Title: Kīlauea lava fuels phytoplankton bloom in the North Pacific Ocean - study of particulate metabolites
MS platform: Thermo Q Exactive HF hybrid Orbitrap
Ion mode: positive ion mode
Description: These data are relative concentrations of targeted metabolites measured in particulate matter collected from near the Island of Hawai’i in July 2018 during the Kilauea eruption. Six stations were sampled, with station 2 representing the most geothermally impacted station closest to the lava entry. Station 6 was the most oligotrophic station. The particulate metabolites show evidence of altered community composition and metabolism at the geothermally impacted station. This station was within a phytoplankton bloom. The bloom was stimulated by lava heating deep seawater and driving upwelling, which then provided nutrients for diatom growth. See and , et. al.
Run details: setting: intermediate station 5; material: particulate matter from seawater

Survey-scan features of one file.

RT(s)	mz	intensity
436	304.690	4.0e4
437	156.991	2.2e5
437	99.014	4.5e4
437	90.507	3.3e4
438	141.983	4.4e4
438	102.092	6.3e4
438	188.563	1.9e5
439	141.983	4.6e4
439	101.769	4.2e4
439	102.301	3.5e4
440	156.991	2.1e5
440	111.522	4.8e4
440	111.021	4.7e5
440	197.020	4.2e4
441	99.014	4.2e4
441	95.546	5.0e4
442	115.557	3.6e4
442	102.043	3.4e4
442	197.019	3.5e4
442	223.064	3.2e4
442	141.983	4.5e4
443	198.017	3.3e4
443	180.574	3.2e4
443	182.136	4.6e5
443	156.991	2.1e5
444	111.021	5.1e5
444	188.563	1.9e5
444	216.196	1.3e5
445	182.136	4.6e5
445	183.989	5.3e4
446	167.143	3.9e4
446	185.154	3.9e4
446	276.933	3.7e4
446	166.991	6.1e4
446	111.538	6.0e4
446	169.009	7.2e4
446	102.026	4.8e4
447	295.150	8.7e4
447	222.605	5.9e4
447	102.042	5.0e4
447	260.113	1.3e5
447	111.522	4.4e4
447	300.106	4.3e4
447	199.029	5.2e5
447	156.991	2.0e5
447	214.986	4.4e4
447	340.815	3.4e4
448	141.983	4.4e4
448	188.563	2.1e5
448	165.068	2.0e5
448	111.521	4.5e4
449	197.020	5.0e4
449	158.003	5.1e5
449	297.147	3.8e4
450	220.079	1.2e5
450	239.164	5.5e4
450	199.566	7.5e4
451	149.023	2.6e5
451	111.021	5.0e5
451	188.563	2.0e5
451	165.070	9.9e4
452	124.043	1.9e5
452	94.546	3.1e5
452	404.199	4.2e4
453	286.157	1.6e5
453	102.043	5.0e4
453	111.522	4.8e4
453	102.301	3.7e4
453	111.021	4.4e5
454	181.048	1.1e5
454	330.180	5.4e4
454	197.020	4.9e4
454	393.209	3.2e5
454	171.006	2.1e5
455	156.991	2.0e5
455	167.999	1.6e5
455	197.020	4.2e4
455	198.017	3.8e4
455	111.021	5.0e5
456	111.522	4.9e4
456	329.174	3.9e4
456	239.164	6.9e4
456	141.983	4.2e4
456	158.003	4.9e5
456	484.270	1.6e5
457	181.988	3.7e4
457	146.519	3.4e4
457	156.991	2.0e5
457	141.983	4.1e4
457	102.092	6.4e4
458	202.217	7.2e4
459	124.041	2.1e5
459	158.003	4.8e5
459	102.043	5.4e4
459	99.014	4.3e4
459	290.964	3.4e4
460	141.983	4.4e4
460	156.991	2.1e5
460	214.180	4.9e4
460	197.020	4.6e4
460	214.986	3.9e4
460	101.769	3.8e4
460	102.301	3.7e4
461	141.983	5.5e4
461	198.185	5.2e4
461	188.599	3.4e4
461	99.014	3.4e4
461	111.021	5.2e5
461	95.044	3.7e5
461	197.154	1.1e5
462	188.563	2.2e5
462	222.606	5.4e4
462	111.021	5.1e5
462	99.014	3.4e4
463	110.519	1.3e5
463	156.991	2.0e5
464	102.026	5.4e4
464	183.989	4.6e4
464	102.092	7.5e4
464	222.605	6.1e4
464	141.983	3.9e4
464	102.026	5.6e4
465	95.050	2.7e5
465	188.563	2.5e5
465	111.021	4.7e5
465	274.090	4.7e4
465	176.554	3.9e4
465	123.547	3.5e4
466	180.073	2.2e5
466	209.077	8.2e4
466	141.984	4.4e4
466	156.991	2.0e5
466	348.275	5.9e4
466	295.227	4.2e4
466	236.072	3.2e4
467	222.605	6.0e4
467	109.042	8.4e4
467	197.020	4.6e4
467	198.017	3.3e4
468	111.021	5.3e5
468	180.575	3.3e4
468	167.143	5.1e4
468	185.154	4.7e4
468	244.227	7.4e4
468	214.986	4.0e4
468	151.005	3.5e4
469	158.003	4.3e5
469	112.520	3.4e4
469	357.169	4.9e4
469	589.302	5.7e4
469	111.522	5.7e4
469	304.175	5.5e4
470	222.606	5.3e4
470	309.131	9.1e4
470	276.015	5.8e4
470	197.020	4.2e4
471	290.269	5.3e4
471	156.991	2.0e5
471	141.983	4.4e4
472	181.048	1.3e5
472	141.983	3.7e4
473	209.077	7.7e4
473	225.055	5.3e4
473	103.532	5.3e4
473	197.020	4.9e4
474	111.522	4.3e4
474	262.238	8.7e4
474	141.983	4.0e4
474	111.024	3.9e4
475	124.045	4.6e4
475	122.536	3.3e4
475	214.986	4.1e4
475	304.690	3.4e4
476	272.186	3.5e5
476	195.138	9.4e4
476	208.596	5.8e4
476	102.026	5.6e4
476	277.141	5.2e4
476	300.217	1.6e5
476	102.042	5.5e4
477	353.157	4.1e4
477	119.086	3.3e4
477	102.092	7.7e4
477	348.202	6.2e4
477	260.122	2.4e5
478	158.003	4.4e5
478	289.249	9.6e4
478	370.259	3.5e4
478	198.185	1.1e5
478	266.173	8.8e4
478	180.175	5.6e4
478	317.211	3.7e4
478	209.154	3.7e4
478	183.989	5.0e4
479	156.991	2.4e5
479	358.175	1.8e5
479	102.092	6.7e4
479	111.021	6.0e5
479	188.563	1.8e5
479	236.086	1.1e5
479	303.884	5.9e4
479	179.086	5.1e4
479	312.169	6.6e4
479	111.522	6.1e4
480	195.102	5.7e4
480	188.563	1.8e5
480	351.159	4.0e4
480	196.597	3.5e4
480	231.159	7.8e4
481	199.988	7.7e5
481	141.983	4.9e4
481	430.163	4.7e4
482	102.092	5.5e4
482	149.023	4.5e5
482	188.563	2.3e5
482	177.055	1.7e5
482	223.097	1.3e5
482	190.050	5.3e4
482	99.014	3.3e4
482	179.107	4.3e4
483	261.128	1.7e5
483	102.092	7.2e4
484	215.164	6.0e4
485	219.187	2.6e5
485	183.988	5.0e4
485	111.021	4.2e5
485	243.159	5.3e4
485	141.983	4.4e4
485	181.122	3.3e4
485	103.956	1.9e5
485	304.690	4.4e4
485	111.522	5.1e4
486	125.038	2.1e5
486	311.185	2.6e5
487	156.991	2.0e5
487	197.020	4.9e4
487	103.034	3.8e4
487	169.017	4.4e4
487	198.017	3.4e4
488	230.211	4.5e4
488	111.522	4.8e4
488	251.200	3.8e4
488	589.314	3.4e4
488	260.122	5.2e4
488	197.020	5.0e4
489	226.199	4.9e4
489	141.983	3.9e4
489	295.227	3.5e4
490	141.983	4.1e4
491	158.003	4.1e5
491	102.042	5.4e4
491	199.169	6.5e4
491	181.159	3.9e4
491	325.125	3.7e4
491	181.090	1.1e5
491	197.020	4.6e4
492	111.021	4.8e5
492	188.563	1.9e5
492	214.986	5.4e4
492	331.248	4.6e4
492	102.301	3.4e4
492	95.044	3.3e5
492	111.522	4.0e4
493	111.021	4.7e5
493	222.605	5.9e4
493	123.547	3.5e4
493	230.248	3.6e4
493	271.227	3.3e4
494	183.136	6.3e4
494	111.021	4.9e5
494	271.060	6.4e4
494	102.092	6.0e4
494	141.983	4.2e4
494	283.142	3.8e4
494	156.991	2.0e5
495	223.162	2.5e5
495	102.092	6.8e4
495	90.507	3.3e4
496	225.196	3.0e5
496	285.137	9.3e4
496	197.020	4.5e4
496	99.014	3.9e4
496	111.021	4.3e5
497	479.076	4.1e4
497	260.555	8.1e4
497	172.115	4.1e4
498	224.166	3.8e4
498	197.020	5.1e4
498	99.014	3.5e4
499	156.991	1.9e5
499	111.023	3.9e4
500	111.522	5.0e4
500	199.988	7.3e5
500	116.053	1.3e5
501	190.058	5.0e4
501	115.557	3.5e4
501	95.050	2.8e5
501	188.563	2.6e5
501	183.139	1.2e5
501	102.092	7.2e4
501	274.090	4.5e4
501	185.115	4.0e4
501	111.021	4.8e5
501	209.077	8.8e4
501	209.573	3.9e4
502	102.026	5.6e4
502	222.606	6.0e4
502	183.988	4.9e4
502	157.987	3.7e4
503	106.029	6.7e4
503	102.092	6.0e4
503	196.550	4.9e4
503	260.258	3.3e4
504	156.991	1.7e5
504	183.988	4.9e4
504	184.133	4.7e4
504	392.134	3.4e4
504	338.237	3.8e4
504	102.042	5.5e4
505	111.522	6.0e4
505	141.983	4.8e4
505	176.554	3.6e4
505	156.991	1.8e5
505	178.991	1.0e5
505	214.986	5.1e4
505	102.092	6.4e4
506	222.606	6.0e4
506	124.045	4.1e4
506	268.154	4.5e4
507	228.196	4.0e5
507	181.072	3.5e4
507	211.169	3.3e4
508	200.991	4.4e4
508	102.092	6.9e4
510	199.988	7.0e5
510	111.522	4.8e4
510	190.979	4.7e4
511	156.991	1.8e5
511	111.023	3.7e4
511	198.017	3.7e4
511	111.521	3.3e4
511	269.211	1.4e5
511	295.190	3.5e4
511	102.042	5.2e4
511	200.991	4.7e4
512	285.206	3.5e4
513	156.991	1.8e5
513	111.021	4.4e5
513	188.563	2.4e5
513	111.522	4.3e4
514	146.039	1.2e5
514	299.201	6.7e4
514	101.769	3.8e4
514	102.301	3.6e4
514	251.201	3.5e4
514	276.015	8.5e4
514	104.532	6.3e4
514	183.989	5.5e4
514	218.157	4.1e4
515	199.988	7.1e5
515	235.133	5.5e4
515	197.020	5.1e4
515	258.206	3.6e4
515	122.558	3.6e4
516	284.041	3.9e4
516	328.164	6.1e4
516	214.986	4.7e4
516	271.003	6.2e4
516	372.191	4.1e4
516	371.184	3.6e4
517	311.185	4.8e5
517	396.275	7.9e4
517	343.227	1.0e5
517	356.243	4.2e4
517	156.991	1.7e5
517	317.196	4.7e4
518	312.189	9.3e4
518	197.020	4.8e4
518	333.167	4.2e4
518	111.020	4.5e5
518	365.175	4.6e4
518	203.604	3.7e4
518	188.563	2.1e5
518	245.175	7.4e4
518	102.042	6.9e4
518	141.984	3.9e4
519	111.522	4.6e4
519	197.154	4.4e4
519	612.374	3.7e4
519	276.913	1.4e5
520	111.021	4.9e5
520	295.227	4.7e4
521	331.248	5.6e4
521	111.522	5.4e4
521	167.070	4.0e4
522	156.991	1.8e5
522	183.988	4.0e4
522	257.175	3.4e4
522	188.563	1.6e5
522	222.604	6.0e4
